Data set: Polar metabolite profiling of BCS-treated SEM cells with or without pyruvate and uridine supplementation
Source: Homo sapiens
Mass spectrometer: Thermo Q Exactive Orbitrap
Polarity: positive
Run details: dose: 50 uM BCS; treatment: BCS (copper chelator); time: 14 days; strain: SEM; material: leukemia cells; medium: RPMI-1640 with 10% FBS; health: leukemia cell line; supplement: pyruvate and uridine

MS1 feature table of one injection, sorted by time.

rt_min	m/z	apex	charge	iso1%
1.97	689.551	4.9e5	-	-
1.97	294.226	4.2e5	-	-
1.97	78.285	4.2e5	-	-
1.97	306.124	3.9e5	-	-
1.97	424.025	3.8e5	-	-
1.97	460.202	3.8e5	-	-
1.97	530.287	3.7e5	-	-
1.97	265.179	3.7e5	-	-
1.97	181.122	3.6e5	-	-
1.97	729.585	3.5e5	-	-
1.97	346.162	3.0e5	-	-
1.97	354.246	2.5e5	-	-
1.97	209.117	2.5e5	-	-
1.97	249.184	2.5e5	-	-
1.97	239.163	2.2e5	-	-
1.97	267.195	2.0e5	-	-
1.97	78.779	1.7e5	-	-
1.97	269.174	1.5e5	-	-
2.00	162.076	5.8e5	-	-
2.00	310.221	4.6e5	-	-
2.00	296.205	3.4e5	-	-
2.00	477.082	3.3e5	-	-
2.00	439.351	3.0e5	-	-
2.00	115.075	2.8e5	-	-
2.00	316.210	2.6e5	-	-
2.00	195.137	2.3e5	-	-
2.02	384.293	5.2e5	-	-
2.02	501.114	5.2e5	-	-
2.02	402.188	4.7e5	-	-
2.02	290.170	4.3e5	-	-
2.02	972.725	3.8e5	-	-
2.02	973.729	3.8e5	-	-
2.02	175.148	3.3e5	-	-
2.02	359.147	3.1e5	-	-
2.02	82.951	2.3e5	-	-
2.02	241.179	1.5e5	-	-
2.02	536.165	1.4e5	-	-
2.05	101.059	5.4e5	-	-
2.05	787.658	5.3e5	-	-
2.05	209.153	5.3e5	-	-
